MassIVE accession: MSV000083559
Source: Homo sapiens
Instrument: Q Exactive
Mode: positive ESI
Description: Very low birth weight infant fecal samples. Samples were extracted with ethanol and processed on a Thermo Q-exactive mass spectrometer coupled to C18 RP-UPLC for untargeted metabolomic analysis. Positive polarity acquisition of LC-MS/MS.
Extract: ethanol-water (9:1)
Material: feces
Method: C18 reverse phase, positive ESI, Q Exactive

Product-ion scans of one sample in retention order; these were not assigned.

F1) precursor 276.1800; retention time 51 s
74.0968=24,83.0494=7,95.0490=7,99.0439=9,109.0651=16,215.9013=6,223.0977=7,229.0026=19,231.0323=10,235.1695=27,241.1071=16,241.1445=6,253.8811=7,259.1157=100

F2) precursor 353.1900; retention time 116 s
95.0494=1,95.0857=1,97.0648=1,99.0442=2,109.0652=1,123.0439=1,131.0492=1,135.0805=1,163.0754=2,209.1179=2,335.1469=2,335.1836=3,336.1858=1,353.1942=100

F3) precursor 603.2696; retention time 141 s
85.0650=23,89.0598=7,133.0861=3,137.0600=8,181.0498=6,227.0592=14,245.0698=87,246.0726=6,263.0803=45,264.0843=5,307.1514=6,319.1495=4,415.1646=100,416.1679=21

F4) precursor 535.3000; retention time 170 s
81.0702=67,83.0493=96,89.0598=62,95.0491=67,97.0648=73,99.0440=99,107.0857=99,109.0651=77,123.0805=89,125.0958=100,149.0598=62,245.1386=66,251.1254=60,319.1859=70

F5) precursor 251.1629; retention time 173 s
81.0701=13,93.0698=17,95.0493=9,95.0855=13,99.0442=10,104.1070=11,107.0856=11,109.0649=11,123.0806=12,133.1011=10,139.0753=9,165.1277=10,233.1535=14,251.1621=100

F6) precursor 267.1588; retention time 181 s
59.0497=72,73.0288=24,81.0702=29,89.0598=26,93.0699=24,95.0855=31,99.0442=28,105.0336=63,121.1013=29,163.0757=28,209.1175=32,249.1482=42,253.0154=23,267.1572=100

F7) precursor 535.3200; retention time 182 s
81.0701=50,95.0492=56,99.0441=84,107.0855=73,109.0650=55,109.1012=54,123.0801=59,125.0963=100,149.0963=54,227.1272=72,245.1381=54,309.1680=86,335.1828=58,419.2450=89

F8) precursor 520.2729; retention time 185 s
81.0701=54,83.0494=81,93.0698=61,95.0494=75,95.0856=62,97.0649=59,99.0441=85,107.0857=86,117.0700=58,123.0806=62,125.0962=100,153.0912=52,175.1122=61,227.1274=56

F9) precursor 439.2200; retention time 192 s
81.0701=63,85.0649=77,89.0599=61,93.0700=66,95.0856=89,99.0441=88,101.0597=100,109.0648=63,121.1013=58,123.0806=64,125.0961=84,149.0963=85,167.1067=72,213.1114=55

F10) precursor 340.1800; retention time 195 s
81.0701=4,85.0650=9,93.0699=3,95.0856=4,99.0441=13,105.0336=18,107.0855=3,109.0649=4,113.0597=7,137.0599=4,149.0599=100,150.0632=5,157.0862=17,305.1743=5

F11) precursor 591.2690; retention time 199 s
59.0496=80,97.1013=56,107.0493=100,123.0803=55,125.0962=96,133.0650=55,189.1124=49,223.0757=87,225.0911=48,227.1279=85,237.0907=77,239.0704=82,241.0860=86,249.0910=75

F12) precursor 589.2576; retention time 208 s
59.0497=79,81.0701=60,95.0856=56,97.1013=52,107.0492=81,107.0857=60,123.0806=77,125.0963=100,223.0759=76,227.1279=93,239.0709=58,245.1380=52,249.0909=65,293.1171=63

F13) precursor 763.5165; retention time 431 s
59.0609=34,60.0449=11,101.0711=100,102.0744=3

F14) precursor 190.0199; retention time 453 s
84.0447=5,87.9771=67,104.0084=100,105.0037=36,107.0605=20,121.9663=9,125.0710=11,148.0870=17,149.0705=7,149.0826=9,149.1077=5,150.1029=5,172.0873=12,173.0820=6

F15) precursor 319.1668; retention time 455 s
64.9778=3,82.9449=11,134.8909=2,184.8884=12,319.1664=100

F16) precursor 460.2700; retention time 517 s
73.0288=44,89.0599=100,133.0860=79,177.1131=27

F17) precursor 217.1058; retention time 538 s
111.0439=10,131.0017=19,149.0124=50,155.0707=17,157.0259=7,167.0227=11,173.0810=14,176.9724=6,177.0072=39,193.9484=4,194.9438=25,195.0179=9,199.0964=3,217.1053=100
